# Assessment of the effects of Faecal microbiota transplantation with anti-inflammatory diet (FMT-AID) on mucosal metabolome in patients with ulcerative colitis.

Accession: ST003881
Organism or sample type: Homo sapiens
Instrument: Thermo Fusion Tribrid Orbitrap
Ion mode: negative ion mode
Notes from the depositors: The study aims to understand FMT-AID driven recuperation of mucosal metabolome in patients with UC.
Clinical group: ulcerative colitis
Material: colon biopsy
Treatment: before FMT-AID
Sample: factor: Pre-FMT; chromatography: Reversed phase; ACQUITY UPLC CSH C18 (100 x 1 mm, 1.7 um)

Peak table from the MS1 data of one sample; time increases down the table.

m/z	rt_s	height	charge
103.0035	285	8.0e3	-
437.1679	285	7.8e3	-
184.9930	285	7.6e3	-
267.0737	287	8.2e4	-
353.1469	287	3.2e4	-
187.0612	287	1.3e4	-
586.2847	287	1.3e4	-
157.9009	287	1.1e4	-
460.2052	287	1.0e4	-
73.9704	287	9.4e3	-
283.9135	287	7.8e3	-
572.1151	289	1.0e5	1
651.3000	289	8.4e4	1
531.3151	289	2.9e4	-
245.0967	289	2.7e4	-
221.0932	289	2.6e4	-
156.0665	289	2.1e4	-
673.2818	289	1.7e4	-
444.2467	289	1.7e4	-
179.9362	289	1.6e4	-
513.3408	289	1.5e4	-
374.1394	289	1.2e4	-
205.9327	289	9.7e3	-
359.1939	289	8.5e3	-
237.9304	289	8.5e3	-
174.9605	289	7.2e3	-
91.0129	290	4.4e4	-
374.1571	290	3.9e4	-
380.1465	290	3.3e4	-
368.1693	290	2.3e4	-
300.1818	290	2.2e4	-
334.1410	290	1.9e4	-
343.1625	290	1.8e4	-
190.8884	290	7.2e3	-
259.1301	292	1.1e5	1
601.1418	292	3.6e4	-
522.2185	292	2.3e4	-
495.0864	292	2.0e4	-
281.1120	292	1.3e4	-
136.0403	292	1.2e4	-
235.0725	292	1.1e4	-
310.1775	292	9.3e3	-
372.1891	292	7.2e3	-
277.1195	294	6.9e4	1
245.1144	294	6.2e4	-
530.2735	294	5.9e4	1
345.1781	294	4.1e4	-
464.2504	294	3.7e4	-
387.0254	294	3.7e4	-
404.0155	294	3.5e4	-
227.1038	294	2.0e4	-
300.1566	294	1.8e4	-
462.2361	294	1.3e4	-
360.1779	294	9.7e3	-
376.0864	294	8.8e3	-
318.0288	296	7.0e4	-
281.0992	296	5.9e4	-
708.3217	296	4.7e4	1
254.0802	296	4.6e4	-
440.2153	296	3.8e4	1
88.0402	296	3.6e4	-
354.0784	296	3.2e4	-
385.1731	296	3.2e4	-
318.1097	296	3.0e4	-
469.2418	296	3.0e4	-
473.2367	296	2.9e4	-
444.1181	296	2.9e4	-
359.1575	296	2.8e4	-
348.0614	296	2.7e4	-
303.0812	296	2.3e4	-
317.0205	296	1.8e4	-
412.2204	296	1.6e4	-
302.1360	296	1.3e4	-
256.0772	296	1.2e4	-
345.1070	296	9.7e3	-
156.8947	296	7.7e3	-
113.0606	296	7.1e3	-
773.3807	298	2.9e4	-
219.0776	298	2.4e4	-
375.8781	298	1.1e4	-
248.9001	298	1.0e4	-
299.9193	298	9.3e3	-
159.1025	298	6.3e3	-
387.2251	299	4.4e4	-
303.9137	299	3.3e4	-
570.2896	299	3.3e4	-
275.0887	299	2.6e4	-
275.8798	299	2.0e4	-
244.1304	299	1.8e4	-
177.0404	299	1.8e4	-
765.3430	299	1.7e4	-
89.0333	299	1.6e4	-
525.3158	299	1.3e4	-
112.9874	299	1.2e4	-
168.0666	299	1.1e4	-
422.2048	299	1.1e4	-
194.9898	299	1.1e4	-
163.9413	299	9.0e3	-
186.0230	299	8.7e3	-
284.1618	299	8.7e3	-
160.9764	299	7.2e3	-
241.8922	299	6.5e3	-
91.0129	301	4.8e4	-
438.0746	301	4.5e4	2
562.1196	301	2.7e4	-
392.1466	301	2.4e4	-
513.1952	301	2.3e4	-
332.1465	301	2.1e4	-
261.8511	301	1.3e4	-
301.1519	301	1.1e4	-
101.9407	301	1.1e4	-
369.8611	301	9.0e3	-
100.0038	301	8.6e3	-
359.8712	301	8.1e3	-
508.8766	301	6.3e3	-
457.5857	303	4.1e4	2
310.1159	303	4.1e4	-
146.9232	303	3.0e4	-
173.5384	303	2.2e4	-
636.1837	303	1.5e4	-
446.9060	303	1.2e4	-
342.1495	303	1.2e4	-
429.1993	303	1.1e4	-
322.8869	303	9.8e3	-
432.2101	303	9.6e3	-
116.9259	303	8.8e3	-
286.9699	303	8.7e3	-
73.0293	303	7.8e3	-
222.9499	303	7.6e3	-
137.0355	303	7.5e3	-
229.1559	303	6.7e3	-
327.8594	303	6.1e3	-
310.9312	305	7.0e4	-
727.4002	305	6.8e4	1
314.1360	305	5.5e4	-
424.2205	305	3.2e4	-
378.9186	305	3.1e4	-
657.3220	305	2.9e4	-
371.1938	305	2.6e4	-
371.9011	305	2.0e4	-
89.0151	305	1.5e4	-
116.9308	305	1.0e4	-
262.9119	305	8.5e3	-
336.8908	305	7.8e3	-
195.9892	305	7.7e3	-
259.9339	305	6.9e3	-
154.0509	306	4.3e4	-
779.3588	306	2.9e4	1
232.0286	306	2.9e4	-
549.0879	306	2.8e4	-
562.2271	306	2.7e4	-
196.9854	306	2.2e4	-
365.8839	306	2.0e4	-
465.0855	306	1.3e4	-
174.0020	306	1.2e4	-
401.2044	306	1.1e4	-
330.1673	306	1.1e4	-
541.2631	306	1.0e4	-
238.9969	306	9.8e3	-
274.1410	306	9.1e3	-
176.9521	306	7.8e3	-
139.0035	306	7.7e3	-
90.9942	308	4.7e4	-
322.1411	308	4.6e4	-
392.1578	308	3.3e4	-
597.3371	308	2.1e4	-
304.5262	308	1.9e4	-
629.0741	308	1.9e4	-
446.2260	308	1.5e4	-
341.1831	308	1.1e4	-
757.3969	308	1.0e4	-
322.0605	308	9.9e3	-
142.9289	308	9.7e3	-
212.9976	308	8.0e3	-
150.9814	308	7.9e3	-
187.9418	308	7.2e3	-
251.1039	310	7.3e4	1
288.1567	310	5.3e4	1
354.1309	310	3.5e4	-
449.1794	310	3.2e4	-
449.1682	310	2.3e4	-
332.1264	310	1.9e4	-
414.1998	310	1.8e4	-
448.1841	310	1.3e4	-
651.2613	310	1.3e4	-
505.2060	310	1.1e4	-
533.2579	310	1.1e4	-
649.0820	310	1.1e4	-
318.1672	310	9.5e3	-
189.0769	310	8.3e3	-
112.0515	310	6.7e3	-
176.0386	312	1.0e5	-
605.2558	312	3.2e4	-
506.2006	312	1.9e4	-
619.2489	312	1.9e4	-
485.3097	312	1.3e4	-
416.1791	312	1.3e4	-
328.9039	312	1.3e4	-
232.9148	312	1.2e4	-
286.9084	312	7.3e3	-
